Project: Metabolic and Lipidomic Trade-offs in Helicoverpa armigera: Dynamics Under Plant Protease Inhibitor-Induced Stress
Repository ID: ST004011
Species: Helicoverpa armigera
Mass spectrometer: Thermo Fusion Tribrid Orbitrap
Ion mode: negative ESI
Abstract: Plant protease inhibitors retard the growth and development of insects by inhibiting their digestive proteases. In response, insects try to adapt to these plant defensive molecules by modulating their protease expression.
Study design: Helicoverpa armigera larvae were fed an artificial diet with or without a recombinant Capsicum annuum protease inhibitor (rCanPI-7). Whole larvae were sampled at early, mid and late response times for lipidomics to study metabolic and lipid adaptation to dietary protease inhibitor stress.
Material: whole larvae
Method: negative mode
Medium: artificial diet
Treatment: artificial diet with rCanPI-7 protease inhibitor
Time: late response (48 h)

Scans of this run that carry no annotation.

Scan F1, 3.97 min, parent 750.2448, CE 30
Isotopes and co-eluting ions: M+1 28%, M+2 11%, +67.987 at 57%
m/z 478.2936 (999) | m/z 281.2488 (819) | m/z 112.9853 (218) |
m/z 685.4229 (89) | m/z 554.7839 (85) | m/z 331.2053 (84) |
m/z 604.3680 (83) | m/z 99.8559 (83) | m/z 526.9312 (79) |
m/z 89.0754 (77)

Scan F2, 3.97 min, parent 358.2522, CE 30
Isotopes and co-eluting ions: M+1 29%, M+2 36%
m/z 154.0623 (999) | m/z 327.8257 (733) | m/z 101.9745 (701) |
m/z 243.0206 (687)

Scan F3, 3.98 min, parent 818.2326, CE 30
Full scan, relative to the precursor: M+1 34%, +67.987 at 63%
m/z 478.2934 (999) | m/z 281.2487 (559) | m/z 112.9853 (309) |
m/z 405.8902 (153) | m/z 198.0009 (151) | m/z 82.9285 (147) |
m/z 520.0664 (147) | m/z 83.9395 (142) | m/z 172.0972 (140) |
m/z 144.8663 (139)

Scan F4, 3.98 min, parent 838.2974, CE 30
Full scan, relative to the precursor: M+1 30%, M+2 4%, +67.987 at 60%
m/z 112.9854 (999) | m/z 180.9726 (133) | m/z 248.9610 (93) |
m/z 620.3065 (81) | m/z 280.0273 (75) | m/z 299.8602 (74) |
m/z 513.0208 (73) | m/z 406.9945 (72) | m/z 784.6232 (69) |
m/z 390.1735 (68)

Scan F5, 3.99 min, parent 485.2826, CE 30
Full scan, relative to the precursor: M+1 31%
m/z 485.2828 (999) | m/z 150.1622 (6) | m/z 185.2198 (6) |
m/z 186.0141 (6) | m/z 331.3416 (6) | m/z 121.1315 (6) |
m/z 199.9304 (6) | m/z 107.1016 (5) | m/z 220.9287 (5)

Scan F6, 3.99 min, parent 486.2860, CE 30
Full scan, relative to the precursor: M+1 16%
m/z 486.2861 (999) | m/z 208.1647 (22) | m/z 327.3845 (20) |
m/z 310.7672 (20) | m/z 370.4138 (19) | m/z 311.8534 (19) |
m/z 343.7379 (18) | m/z 187.2265 (18) | m/z 466.5555 (18) |
m/z 96.9457 (17)

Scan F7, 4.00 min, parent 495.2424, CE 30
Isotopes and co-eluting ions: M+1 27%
m/z 279.2331 (999) | m/z 495.2427 (906) | m/z 332.6869 (53) |
m/z 79.9572 (52) | m/z 327.7675 (46) | m/z 179.0455 (45) |
m/z 266.1638 (45) | m/z 407.4733 (43) | m/z 374.9010 (43) |
m/z 154.9436 (42)

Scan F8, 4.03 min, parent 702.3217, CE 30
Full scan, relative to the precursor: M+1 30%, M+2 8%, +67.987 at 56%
m/z 112.9855 (999) | m/z 281.2492 (39) | m/z 180.9732 (34) |
m/z 486.5111 (30) | m/z 633.1974 (27) | m/z 268.7039 (26) |
m/z 320.3586 (26) | m/z 230.1872 (23)

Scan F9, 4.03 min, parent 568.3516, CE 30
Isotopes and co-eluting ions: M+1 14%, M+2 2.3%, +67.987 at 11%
m/z 282.2521 (999) | m/z 283.2548 (939) | m/z 281.2486 (831) |
m/z 508.3308 (273) | m/z 242.0796 (45) | m/z 224.0689 (36) |
m/z 529.6937 (35) | m/z 507.3321 (32) | m/z 413.7711 (30) |
m/z 449.4385 (29)

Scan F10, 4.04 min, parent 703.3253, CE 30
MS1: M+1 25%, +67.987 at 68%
m/z 112.9854 (999) | m/z 427.2995 (91) | m/z 517.6904 (90) |
m/z 615.0679 (89) | m/z 626.5859 (81) | m/z 426.1600 (81) |
m/z 253.8446 (80) | m/z 176.1297 (76)

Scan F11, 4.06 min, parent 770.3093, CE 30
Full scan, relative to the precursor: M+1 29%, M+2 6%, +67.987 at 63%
m/z 112.9855 (999) | m/z 180.9729 (81) | m/z 80.9322 (49) |
m/z 493.7864 (47) | m/z 443.9715 (45) | m/z 116.1475 (43) |
m/z 105.1443 (43) | m/z 75.8930 (43) | m/z 102.0597 (42) |
m/z 242.0375 (41)

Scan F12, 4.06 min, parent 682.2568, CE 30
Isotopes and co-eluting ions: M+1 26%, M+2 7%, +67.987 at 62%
m/z 281.2488 (999) | m/z 478.2942 (591) | m/z 112.9854 (89) |
m/z 650.8979 (55) | m/z 254.1057 (43) | m/z 233.9328 (39) |
m/z 214.0480 (37) | m/z 196.0385 (36)

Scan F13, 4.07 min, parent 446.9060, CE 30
m/z 174.9560 (999) | m/z 242.9433 (59) | m/z 175.0210 (46) |
m/z 155.0145 (45) | m/z 329.0482 (42) | m/z 146.9610 (42) |
m/z 133.0128 (36) | m/z 129.1424 (34) | m/z 301.2628 (29) |
m/z 338.0434 (26)

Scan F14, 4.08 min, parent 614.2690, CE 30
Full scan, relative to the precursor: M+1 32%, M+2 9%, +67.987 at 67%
m/z 281.2487 (999) | m/z 478.2942 (470) | m/z 410.3107 (29) |
m/z 320.7078 (23) | m/z 594.4125 (22) | m/z 87.9359 (21) |
m/z 330.0889 (21) | m/z 105.1369 (21)

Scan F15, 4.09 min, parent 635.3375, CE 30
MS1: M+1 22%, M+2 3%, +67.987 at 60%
m/z 112.9855 (999) | m/z 226.9656 (124) | m/z 450.9289 (102) |
m/z 158.1633 (92) | m/z 326.9282 (82) | m/z 186.9192 (74)

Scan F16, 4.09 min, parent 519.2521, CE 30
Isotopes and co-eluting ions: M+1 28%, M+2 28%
m/z 383.2921 (999) | m/z 137.8622 (699) | m/z 505.8244 (697) |
m/z 86.0514 (678) | m/z 158.2081 (619) | m/z 235.8190 (581)

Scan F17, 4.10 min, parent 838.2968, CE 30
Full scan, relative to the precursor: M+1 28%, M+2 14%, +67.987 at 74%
m/z 112.9856 (999) | m/z 180.9725 (214) | m/z 653.9182 (91) |
m/z 700.6550 (85) | m/z 90.8592 (82) | m/z 407.0419 (78) |
m/z 718.3754 (77) | m/z 248.9600 (76) | m/z 119.9383 (71) |
m/z 224.9608 (71)

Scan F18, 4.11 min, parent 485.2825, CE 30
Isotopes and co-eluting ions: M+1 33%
m/z 485.2828 (999) | m/z 173.4874 (42) | m/z 217.1429 (8) |
m/z 90.0155 (7)

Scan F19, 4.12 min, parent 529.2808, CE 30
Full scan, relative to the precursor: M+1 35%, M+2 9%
m/z 200.0632 (999) | m/z 267.9408 (993) | m/z 103.8488 (878) |
m/z 111.9322 (838)

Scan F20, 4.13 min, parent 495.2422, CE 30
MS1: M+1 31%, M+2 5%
m/z 279.2330 (999) | m/z 495.2425 (909) | m/z 174.9558 (87) |
m/z 273.0978 (72) | m/z 356.2880 (70) | m/z 154.1164 (68) |
m/z 408.9498 (67) | m/z 460.0553 (67) | m/z 366.0961 (66) |
m/z 178.0996 (64)

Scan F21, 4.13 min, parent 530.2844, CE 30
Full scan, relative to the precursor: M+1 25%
m/z 97.9103 (999) | m/z 101.0420 (986) | m/z 154.9931 (983) |
m/z 219.2528 (879) | m/z 93.1063 (841) | m/z 109.8493 (758)

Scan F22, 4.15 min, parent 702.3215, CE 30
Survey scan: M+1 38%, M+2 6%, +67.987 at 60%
m/z 112.9855 (999) | m/z 241.8845 (42) | m/z 180.9724 (40) |
m/z 588.7362 (37) | m/z 137.9185 (34) | m/z 368.4078 (32) |
m/z 214.9789 (32) | m/z 329.1412 (30) | m/z 414.3696 (30)

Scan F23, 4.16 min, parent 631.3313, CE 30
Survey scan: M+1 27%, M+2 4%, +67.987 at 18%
m/z 112.9854 (999) | m/z 148.8366 (410) | m/z 148.8293 (406) |
m/z 148.8421 (274) | m/z 148.8480 (258) | m/z 148.8179 (222) |
m/z 148.8237 (195) | m/z 148.8538 (193) | m/z 79.0690 (154) |
m/z 148.8123 (151)

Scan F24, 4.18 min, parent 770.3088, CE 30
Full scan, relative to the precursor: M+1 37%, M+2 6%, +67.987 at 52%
m/z 112.9855 (999) | m/z 180.9727 (102) | m/z 303.8422 (73) |
m/z 540.1767 (69) | m/z 540.2285 (65) | m/z 409.3928 (61) |
m/z 600.0703 (61) | m/z 337.2438 (60) | m/z 504.4239 (58) |
m/z 107.9798 (57)

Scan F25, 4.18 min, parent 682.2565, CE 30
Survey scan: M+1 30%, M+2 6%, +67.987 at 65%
m/z 281.2485 (999) | m/z 478.2945 (629) | m/z 112.9853 (104) |
m/z 371.9046 (67) | m/z 401.1512 (60) | m/z 152.0292 (58) |
m/z 439.1201 (57) | m/z 223.0804 (57) | m/z 300.8771 (55) |
m/z 464.3547 (55)

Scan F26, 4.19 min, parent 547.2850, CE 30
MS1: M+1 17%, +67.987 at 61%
m/z 282.2521 (999) | m/z 281.2488 (367) | m/z 479.2972 (154) |
m/z 446.7094 (51) | m/z 137.8796 (51) | m/z 222.2462 (51)

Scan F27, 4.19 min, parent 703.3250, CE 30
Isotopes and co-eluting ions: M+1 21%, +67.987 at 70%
m/z 112.9855 (999) | m/z 148.8338 (748) | m/z 148.8183 (374) |
m/z 148.8257 (360) | m/z 148.8416 (331) | m/z 148.8493 (274) |
m/z 148.8108 (240) | m/z 327.6829 (172) | m/z 363.3659 (163) |
m/z 438.8571 (163)

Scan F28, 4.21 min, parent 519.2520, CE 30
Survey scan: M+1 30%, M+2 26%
m/z 299.2909 (999) | m/z 473.2469 (960) | m/z 220.1308 (951) |
m/z 175.8444 (862) | m/z 108.8934 (846)

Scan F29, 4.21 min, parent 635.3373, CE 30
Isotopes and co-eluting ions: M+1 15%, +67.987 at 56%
m/z 112.9854 (999) | m/z 226.9662 (142) | m/z 228.1968 (119) |
m/z 544.7480 (102) | m/z 195.1443 (97) | m/z 375.7346 (96) |
m/z 536.1738 (90) | m/z 87.0862 (89)

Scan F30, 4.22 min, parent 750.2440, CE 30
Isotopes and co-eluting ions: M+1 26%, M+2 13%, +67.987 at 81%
m/z 478.2943 (999) | m/z 281.2487 (707) | m/z 112.9853 (168) |
m/z 359.0905 (106) | m/z 729.2875 (102) | m/z 406.8177 (91)

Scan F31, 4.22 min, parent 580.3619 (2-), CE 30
m/z 295.2642 (999) | m/z 520.3413 (319) | m/z 173.4855 (120) |
m/z 326.6475 (51) | m/z 1140.1761 (48) | m/z 852.2706 (41) |
m/z 1105.5442 (41) | m/z 430.1027 (40) | m/z 157.4966 (39) |
m/z 98.9281 (38)

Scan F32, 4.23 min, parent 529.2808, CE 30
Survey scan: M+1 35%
m/z 379.6742 (999) | m/z 185.8179 (969) | m/z 129.8542 (915) |
m/z 261.7590 (909) | m/z 91.9870 (904) | m/z 178.0408 (882) |
m/z 174.9557 (873) | m/z 106.0805 (842) | m/z 260.3061 (780)

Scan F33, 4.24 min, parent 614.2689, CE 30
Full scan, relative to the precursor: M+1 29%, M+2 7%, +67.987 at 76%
m/z 281.2487 (999) | m/z 478.2943 (447) | m/z 196.0384 (50) |
m/z 410.3122 (46) | m/z 521.5277 (38) | m/z 407.7173 (30) |
m/z 427.1870 (29) | m/z 102.8915 (28) | m/z 238.7817 (27) |
m/z 328.9808 (26)

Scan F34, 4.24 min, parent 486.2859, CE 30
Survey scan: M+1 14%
m/z 486.2862 (999) | m/z 407.0021 (14) | m/z 481.4096 (11) |
m/z 189.8507 (10) | m/z 147.0872 (10) | m/z 406.9638 (10) |
m/z 144.0184 (9) | m/z 149.8805 (9) | m/z 79.0331 (9)

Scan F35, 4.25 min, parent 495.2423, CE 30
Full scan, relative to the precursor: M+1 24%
m/z 279.2330 (999) | m/z 495.2433 (519) | m/z 406.8457 (202) |
m/z 404.6825 (162) | m/z 471.8628 (156)

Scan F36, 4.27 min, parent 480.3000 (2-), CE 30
m/z 283.2550 (999) | m/z 282.2520 (582) | m/z 281.2484 (567) |
m/z 480.3040 (334) | m/z 173.4910 (203) | m/z 407.1035 (71) |
m/z 807.8507 (65) | m/z 111.5077 (65) | m/z 437.1967 (64) |
m/z 126.7681 (63)

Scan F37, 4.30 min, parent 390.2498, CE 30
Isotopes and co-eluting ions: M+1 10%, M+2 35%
m/z 80.8770 (999) | m/z 90.0134 (955) | m/z 275.9449 (891) |
m/z 148.1421 (865) | m/z 100.0909 (826) | m/z 87.1024 (742)

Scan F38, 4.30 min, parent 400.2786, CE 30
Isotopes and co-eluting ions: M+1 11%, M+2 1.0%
m/z 221.1114 (999) | m/z 199.0880 (894) | m/z 351.3221 (844) |
m/z 338.9961 (830) | m/z 92.1203 (793) | m/z 277.3372 (789) |
m/z 227.8101 (772) | m/z 158.1664 (756)

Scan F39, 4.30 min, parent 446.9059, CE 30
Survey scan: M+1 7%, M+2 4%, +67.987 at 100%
m/z 174.9560 (999) | m/z 242.9435 (110) | m/z 146.9611 (29) |
m/z 155.0148 (22)

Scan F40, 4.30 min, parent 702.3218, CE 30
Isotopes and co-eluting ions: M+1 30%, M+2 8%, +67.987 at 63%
m/z 112.9855 (999) | m/z 477.9443 (76) | m/z 407.0606 (70) |
m/z 585.6315 (69) | m/z 384.2151 (65) | m/z 76.0241 (63) |
m/z 191.0723 (62) | m/z 110.8474 (59) | m/z 256.0724 (57)

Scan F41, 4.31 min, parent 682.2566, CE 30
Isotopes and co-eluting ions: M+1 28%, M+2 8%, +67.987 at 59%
m/z 281.2487 (999) | m/z 478.2936 (639) | m/z 409.0977 (86) |
m/z 500.2797 (83) | m/z 362.6595 (77) | m/z 462.7920 (65) |
m/z 550.1365 (63) | m/z 602.7255 (62) | m/z 112.9853 (61) |
m/z 313.9829 (61)

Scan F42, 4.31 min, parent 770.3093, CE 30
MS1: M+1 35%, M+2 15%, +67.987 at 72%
m/z 112.9855 (999) | m/z 86.9207 (117) | m/z 295.9808 (113) |
m/z 612.2489 (112) | m/z 172.9870 (111) | m/z 254.8070 (111) |
m/z 155.9268 (104) | m/z 78.0704 (100) | m/z 406.9110 (94) |
m/z 121.0772 (88)

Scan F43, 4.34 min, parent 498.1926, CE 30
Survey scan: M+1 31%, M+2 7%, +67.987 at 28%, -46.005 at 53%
m/z 100.9335 (999) | m/z 190.9648 (626) | m/z 99.9258 (583) |
m/z 381.1739 (534) | m/z 154.9440 (461) | m/z 145.9303 (372) |
m/z 146.9744 (353) | m/z 155.9518 (252) | m/z 172.9545 (198) |
m/z 116.9279 (177)

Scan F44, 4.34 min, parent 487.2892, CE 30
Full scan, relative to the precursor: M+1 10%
m/z 487.2892 (999) | m/z 350.8430 (137) | m/z 282.8556 (46) |
m/z 234.8119 (31) | m/z 229.9984 (31) | m/z 90.8595 (28) |
m/z 94.9686 (28) | m/z 111.8966 (27)

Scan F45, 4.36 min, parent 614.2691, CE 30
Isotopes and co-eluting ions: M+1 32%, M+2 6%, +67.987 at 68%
m/z 281.2487 (999) | m/z 478.2947 (441) | m/z 410.3126 (49) |
m/z 382.1023 (40) | m/z 371.1903 (38) | m/z 85.1093 (36) |
m/z 406.4738 (35) | m/z 211.7724 (34) | m/z 216.7789 (34)

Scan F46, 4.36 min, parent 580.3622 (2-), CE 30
m/z 295.2642 (999) | m/z 173.4890 (338) | m/z 520.3408 (237) |
m/z 1087.4690 (70) | m/z 877.6213 (69) | m/z 201.2939 (69) |
m/z 550.7889 (68) | m/z 156.1196 (66) | m/z 365.8149 (65) |
m/z 1124.3073 (64)

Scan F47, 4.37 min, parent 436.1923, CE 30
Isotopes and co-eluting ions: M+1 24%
m/z 155.9521 (999) | m/z 99.9258 (469) | m/z 436.1937 (454) |
m/z 187.9419 (218) | m/z 196.8683 (182) | m/z 368.9350 (181) |
m/z 179.9225 (156) | m/z 311.9854 (152) | m/z 110.1491 (141)

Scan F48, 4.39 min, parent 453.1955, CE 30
m/z 112.9855 (999) | m/z 180.9729 (129) | m/z 116.9284 (67) |
m/z 154.9442 (56) | m/z 100.9333 (51) | m/z 248.9600 (43) |
m/z 172.9545 (43)

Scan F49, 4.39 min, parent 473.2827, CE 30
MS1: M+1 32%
m/z 473.2829 (999) | m/z 307.9411 (66) | m/z 365.7350 (49) |
m/z 387.3345 (48) | m/z 79.9294 (47) | m/z 388.2448 (45) |
m/z 125.9479 (44)

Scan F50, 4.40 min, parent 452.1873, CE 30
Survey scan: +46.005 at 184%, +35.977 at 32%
m/z 99.9257 (999) | m/z 255.2331 (734) | m/z 117.9360 (388) |
m/z 141.9362 (271) | m/z 389.3284 (222) | m/z 272.0417 (176) |
m/z 294.9720 (165) | m/z 148.8620 (159) | m/z 143.9793 (158) |
m/z 84.0068 (147)

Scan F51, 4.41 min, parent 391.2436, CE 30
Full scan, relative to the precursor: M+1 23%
m/z 186.9388 (999) | m/z 186.9291 (734) | m/z 254.9268 (528) |
m/z 112.9851 (199) | m/z 388.1342 (194) | m/z 307.1697 (184) |
m/z 102.9564 (180) | m/z 336.8985 (173) | m/z 102.9464 (150)

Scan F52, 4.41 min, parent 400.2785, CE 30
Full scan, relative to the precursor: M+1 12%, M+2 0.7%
m/z 173.4843 (999) | m/z 173.4934 (502) | m/z 158.3963 (276) |
m/z 89.5948 (264) | m/z 148.4903 (249) | m/z 208.1836 (245) |
m/z 194.7278 (240)

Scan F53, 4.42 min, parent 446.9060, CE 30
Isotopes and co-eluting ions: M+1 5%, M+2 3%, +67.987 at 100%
m/z 174.9560 (999) | m/z 242.9438 (68) | m/z 146.9609 (46)

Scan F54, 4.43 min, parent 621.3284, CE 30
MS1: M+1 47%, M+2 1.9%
m/z 151.0396 (999) | m/z 485.2821 (610) | m/z 279.2321 (371) |
m/z 405.8748 (363) | m/z 512.4729 (294) | m/z 285.8698 (282) |
m/z 379.2097 (280) | m/z 381.2379 (278) | m/z 338.8657 (272) |
m/z 103.1007 (262)

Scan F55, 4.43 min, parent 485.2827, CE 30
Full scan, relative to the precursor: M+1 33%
m/z 485.2828 (999) | m/z 485.2011 (6) | m/z 485.3657 (6)

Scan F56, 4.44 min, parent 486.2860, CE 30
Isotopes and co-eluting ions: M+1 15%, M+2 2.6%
m/z 486.2862 (999) | m/z 173.4876 (30) | m/z 177.8206 (6) |
m/z 120.8844 (6)

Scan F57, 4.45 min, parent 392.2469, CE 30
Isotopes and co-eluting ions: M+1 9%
m/z 201.1779 (999) | m/z 205.9543 (977) | m/z 89.0687 (867) |
m/z 140.1388 (854) | m/z 134.1733 (828) | m/z 145.8481 (797)

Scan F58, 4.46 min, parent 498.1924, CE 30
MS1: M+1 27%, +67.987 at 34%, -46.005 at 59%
m/z 100.9336 (999) | m/z 190.9648 (735) | m/z 381.1743 (461) |
m/z 155.9517 (415) | m/z 99.9255 (396) | m/z 144.9233 (344) |
m/z 172.9547 (325) | m/z 154.9438 (297) | m/z 146.9750 (297) |
m/z 145.9303 (223)

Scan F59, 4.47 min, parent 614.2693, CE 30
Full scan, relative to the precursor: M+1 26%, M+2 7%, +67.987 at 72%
m/z 281.2486 (999) | m/z 478.2942 (562) | m/z 410.3095 (77) |
m/z 318.3778 (77) | m/z 424.9889 (67) | m/z 92.0911 (64) |
m/z 382.6718 (64) | m/z 159.7997 (61) | m/z 404.7505 (59) |
m/z 181.8111 (57)

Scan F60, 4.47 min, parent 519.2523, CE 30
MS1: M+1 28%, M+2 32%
m/z 406.2210 (999) | m/z 404.2928 (830) | m/z 482.9956 (798) |
m/z 102.8501 (770) | m/z 176.8204 (738) | m/z 144.1540 (726)

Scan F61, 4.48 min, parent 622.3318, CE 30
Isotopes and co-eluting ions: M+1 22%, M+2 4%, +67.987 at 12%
m/z 112.9854 (999) | m/z 485.2802 (581) | m/z 357.0902 (537) |
m/z 107.0362 (465) | m/z 155.8340 (463) | m/z 466.1115 (446) |
m/z 170.0628 (445)

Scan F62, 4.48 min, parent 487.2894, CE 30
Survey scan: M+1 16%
m/z 487.2885 (999) | m/z 350.8434 (176) | m/z 282.8564 (83) |
m/z 135.0701 (49) | m/z 105.9245 (40)

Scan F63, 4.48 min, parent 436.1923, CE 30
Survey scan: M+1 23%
m/z 155.9518 (999) | m/z 436.1909 (706) | m/z 99.9255 (584) |
m/z 231.9310 (396) | m/z 358.3142 (304) | m/z 208.8687 (279) |
m/z 286.3055 (269) | m/z 187.9410 (257) | m/z 428.1183 (252)

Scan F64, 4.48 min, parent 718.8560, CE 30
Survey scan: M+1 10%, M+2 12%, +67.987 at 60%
m/z 242.9437 (999) | m/z 174.9558 (387) | m/z 310.9307 (246) |
m/z 674.3312 (120) | m/z 709.0643 (106) | m/z 94.1057 (92) |
m/z 710.8771 (87) | m/z 157.9660 (86) | m/z 241.1004 (84) |
m/z 240.7309 (82)

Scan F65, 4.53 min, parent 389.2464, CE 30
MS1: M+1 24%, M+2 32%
m/z 92.8964 (999) | m/z 201.9105 (917) | m/z 231.8313 (915) |
m/z 103.8510 (830)

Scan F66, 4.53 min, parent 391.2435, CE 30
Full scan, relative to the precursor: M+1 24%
m/z 186.9388 (999) | m/z 186.9291 (702) | m/z 254.9266 (476) |
m/z 102.9563 (420) | m/z 112.9853 (179) | m/z 79.8991 (167) |
m/z 332.9757 (152) | m/z 89.0303 (146)

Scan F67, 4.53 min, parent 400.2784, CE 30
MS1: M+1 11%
m/z 315.2047 (999) | m/z 85.9275 (995) | m/z 94.9427 (955) |
m/z 75.0611 (875)

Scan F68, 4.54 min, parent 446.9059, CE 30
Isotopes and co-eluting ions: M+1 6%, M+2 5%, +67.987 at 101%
m/z 174.9560 (999) | m/z 242.9437 (103) | m/z 146.9609 (57)

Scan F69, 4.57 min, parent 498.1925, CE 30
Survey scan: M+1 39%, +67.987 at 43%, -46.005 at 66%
m/z 100.9331 (999) | m/z 190.9644 (804) | m/z 99.9253 (565) |
m/z 381.1724 (524) | m/z 155.9520 (486) | m/z 398.2345 (311) |
m/z 150.8808 (305)

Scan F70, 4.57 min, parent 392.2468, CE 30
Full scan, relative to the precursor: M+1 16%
m/z 119.9467 (999) | m/z 134.8394 (931) | m/z 122.0732 (905) |
m/z 279.9561 (890) | m/z 103.9718 (889)

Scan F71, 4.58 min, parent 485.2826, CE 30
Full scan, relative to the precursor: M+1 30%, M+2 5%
m/z 485.2828 (999) | m/z 173.4919 (10)

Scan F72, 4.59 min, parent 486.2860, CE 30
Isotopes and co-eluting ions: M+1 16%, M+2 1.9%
m/z 486.2862 (999) | m/z 162.8717 (11) | m/z 320.3407 (11) |
m/z 353.9726 (10) | m/z 98.0767 (9)

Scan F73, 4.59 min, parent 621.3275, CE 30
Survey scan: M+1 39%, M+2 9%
m/z 357.0896 (999) | m/z 621.3340 (493) | m/z 78.9587 (376) |
m/z 151.0395 (360) | m/z 112.9856 (183) | m/z 409.7180 (177) |
m/z 485.2822 (173) | m/z 409.6880 (160) | m/z 217.9193 (138) |
m/z 339.8657 (135)

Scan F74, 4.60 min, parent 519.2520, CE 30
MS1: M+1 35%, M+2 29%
m/z 268.0825 (999) | m/z 102.8707 (882) | m/z 168.1096 (880) |
m/z 157.9517 (879)

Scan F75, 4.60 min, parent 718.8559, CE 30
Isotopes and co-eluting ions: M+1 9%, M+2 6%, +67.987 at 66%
m/z 242.9435 (999) | m/z 174.9560 (526) | m/z 310.9311 (272) |
m/z 686.5453 (92)

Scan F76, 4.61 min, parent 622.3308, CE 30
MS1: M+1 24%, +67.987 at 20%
m/z 357.0896 (999) | m/z 485.2825 (903) | m/z 568.4525 (690) |
m/z 489.9906 (682) | m/z 280.0576 (664) | m/z 273.0879 (650) |
m/z 221.8063 (649) | m/z 78.9587 (611) | m/z 225.2261 (606) |
m/z 173.8929 (604)

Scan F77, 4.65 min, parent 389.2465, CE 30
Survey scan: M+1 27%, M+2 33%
m/z 320.0013 (999) | m/z 290.2845 (957) | m/z 259.0133 (887) |
m/z 217.1422 (884) | m/z 315.3885 (882) | m/z 179.2167 (882) |
m/z 196.9966 (823) | m/z 192.8526 (815) | m/z 98.0935 (768)

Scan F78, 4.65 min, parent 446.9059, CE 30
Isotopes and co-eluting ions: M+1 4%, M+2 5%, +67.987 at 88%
m/z 174.9560 (999) | m/z 242.9436 (78) | m/z 146.9610 (60)

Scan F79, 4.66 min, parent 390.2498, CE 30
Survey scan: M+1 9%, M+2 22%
m/z 230.0745 (999) | m/z 130.0868 (986) | m/z 204.8748 (939) |
m/z 294.1588 (929) | m/z 293.9740 (801) | m/z 301.1736 (731) |
m/z 243.9218 (721)

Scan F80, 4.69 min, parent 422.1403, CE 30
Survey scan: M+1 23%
m/z 100.9335 (999) | m/z 99.9256 (732) | m/z 116.9281 (262) |
m/z 377.1429 (214) | m/z 359.1323 (99) | m/z 84.9383 (96) |
m/z 144.9230 (95) | m/z 97.0362 (71) | m/z 168.0370 (70) |
m/z 195.9127 (69)

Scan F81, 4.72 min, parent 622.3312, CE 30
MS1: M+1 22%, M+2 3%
m/z 151.0401 (999) | m/z 152.0432 (320) | m/z 375.0762 (166) |
m/z 406.4686 (165) | m/z 214.1599 (161) | m/z 431.0868 (157) |
m/z 110.9642 (156) | m/z 287.0128 (153) | m/z 619.1451 (150) |
m/z 278.0378 (147)

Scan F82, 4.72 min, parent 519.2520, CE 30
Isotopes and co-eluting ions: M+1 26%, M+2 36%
m/z 173.4857 (999) | m/z 87.6390 (194) | m/z 212.6677 (157) |
m/z 224.7188 (154) | m/z 80.4590 (152) | m/z 103.0662 (149) |
m/z 86.7344 (146) | m/z 135.7775 (145) | m/z 176.0833 (137) |
m/z 186.7681 (135)

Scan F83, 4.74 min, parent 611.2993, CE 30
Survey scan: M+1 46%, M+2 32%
m/z 407.1754 (999) | m/z 485.2805 (872) | m/z 340.7595 (630) |
m/z 91.9617 (617) | m/z 195.2484 (614)

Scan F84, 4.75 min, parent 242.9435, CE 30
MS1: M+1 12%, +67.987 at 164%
m/z 146.9611 (999) | m/z 174.9555 (181) | m/z 118.9658 (92) |
m/z 157.9214 (37) | m/z 110.9676 (36) | m/z 86.0546 (29)

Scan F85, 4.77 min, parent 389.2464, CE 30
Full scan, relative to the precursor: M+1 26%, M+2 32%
m/z 317.8318 (999) | m/z 134.9491 (952) | m/z 383.1545 (896) |
m/z 162.7949 (866) | m/z 372.1559 (859)

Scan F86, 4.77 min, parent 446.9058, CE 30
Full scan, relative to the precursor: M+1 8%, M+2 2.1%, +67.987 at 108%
m/z 174.9560 (999) | m/z 242.9440 (85) | m/z 146.9610 (47)

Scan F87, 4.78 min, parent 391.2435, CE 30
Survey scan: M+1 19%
m/z 186.9386 (999) | m/z 186.9291 (819) | m/z 102.9566 (748) |
m/z 254.9271 (743) | m/z 146.9610 (240) | m/z 204.1021 (234)

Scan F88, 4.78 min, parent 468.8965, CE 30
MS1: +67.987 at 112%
m/z 112.9855 (999) | m/z 173.4850 (439) | m/z 173.4942 (167) |
m/z 180.9731 (116) | m/z 138.3593 (84) | m/z 308.8957 (79) |
m/z 222.4193 (74) | m/z 251.3959 (71) | m/z 276.6389 (70) |
m/z 84.4291 (64)

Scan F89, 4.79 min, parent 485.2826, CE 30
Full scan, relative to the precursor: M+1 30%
m/z 485.2828 (999) | m/z 173.4867 (29) | m/z 112.9854 (7) |
m/z 384.9545 (5)

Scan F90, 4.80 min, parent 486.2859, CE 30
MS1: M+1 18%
m/z 486.2862 (999) | m/z 430.6528 (16) | m/z 288.3466 (16) |
m/z 275.8758 (15) | m/z 120.1364 (15) | m/z 468.6503 (14) |
m/z 126.1090 (14) | m/z 180.7927 (13)

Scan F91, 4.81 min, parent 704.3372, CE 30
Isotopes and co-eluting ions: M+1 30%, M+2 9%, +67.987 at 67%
m/z 112.9854 (999) | m/z 658.4324 (104) | m/z 348.2259 (45) |
m/z 283.2645 (42) | m/z 438.2599 (35) | m/z 483.7084 (33) |
m/z 268.8218 (33) | m/z 113.0394 (30) | m/z 148.0553 (29) |
m/z 195.9398 (29)

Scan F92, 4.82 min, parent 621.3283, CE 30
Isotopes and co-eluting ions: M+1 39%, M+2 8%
m/z 151.0399 (999) | m/z 357.0906 (130) | m/z 485.2804 (46) |
m/z 78.9588 (46) | m/z 185.7865 (40) | m/z 520.2688 (36) |
m/z 433.3864 (34) | m/z 357.3307 (33) | m/z 284.1292 (30) |
m/z 259.1962 (30)

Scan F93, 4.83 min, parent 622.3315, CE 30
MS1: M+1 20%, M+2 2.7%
m/z 151.0400 (999) | m/z 152.0430 (334) | m/z 485.2833 (172) |
m/z 234.1481 (115) | m/z 79.0958 (106)

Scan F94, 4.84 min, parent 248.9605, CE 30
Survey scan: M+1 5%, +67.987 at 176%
m/z 112.9855 (999) | m/z 173.4851 (310) | m/z 134.2963 (47) |
m/z 216.3901 (41) | m/z 120.3907 (41) | m/z 129.9378 (41) |
m/z 84.0432 (38)

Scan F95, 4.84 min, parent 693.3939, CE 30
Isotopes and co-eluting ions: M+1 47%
m/z 655.4214 (999) | m/z 437.2545 (471) | m/z 657.4307 (340) |
m/z 347.2232 (251) | m/z 277.1809 (215) | m/z 439.2598 (110) |
m/z 405.8577 (70) | m/z 413.1170 (68) | m/z 205.1606 (59) |
m/z 372.9556 (58)

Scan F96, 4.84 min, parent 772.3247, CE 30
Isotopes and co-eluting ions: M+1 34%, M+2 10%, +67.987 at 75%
m/z 112.9855 (999) | m/z 180.9729 (98) | m/z 710.3712 (52) |
m/z 697.0162 (45) | m/z 225.1915 (40) | m/z 194.7655 (39) |
m/z 277.0122 (39) | m/z 481.8395 (39) | m/z 108.8646 (38) |
m/z 127.9047 (38)

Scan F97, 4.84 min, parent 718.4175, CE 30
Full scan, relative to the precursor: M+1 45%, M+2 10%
m/z 385.2975 (999) | m/z 462.8549 (904) | m/z 501.5640 (859) |
m/z 428.8806 (835) | m/z 601.4883 (783)

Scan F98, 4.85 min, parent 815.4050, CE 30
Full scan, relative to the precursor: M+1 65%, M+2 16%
m/z 100.9335 (999) | m/z 158.9754 (484) | m/z 460.6719 (37) |
m/z 529.7398 (36) | m/z 438.1434 (35) | m/z 339.2175 (34) |
m/z 332.2138 (33) | m/z 273.2940 (33) | m/z 208.2021 (32) |
m/z 149.0584 (32)

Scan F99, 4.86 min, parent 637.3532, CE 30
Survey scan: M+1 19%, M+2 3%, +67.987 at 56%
m/z 112.9855 (999) | m/z 485.1870 (111) | m/z 487.8067 (100) |
m/z 332.2229 (97) | m/z 451.7443 (90) | m/z 185.8452 (90) |
m/z 615.8558 (89) | m/z 97.0776 (88) | m/z 471.7037 (88) |
m/z 91.0591 (85)

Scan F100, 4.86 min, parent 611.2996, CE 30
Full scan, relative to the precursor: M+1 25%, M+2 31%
m/z 271.2274 (999) | m/z 112.9856 (692) | m/z 131.1100 (645) |
m/z 475.5309 (614) | m/z 553.1973 (612) | m/z 151.0394 (584) |
m/z 158.8206 (568) | m/z 206.0066 (520) | m/z 146.9829 (497)
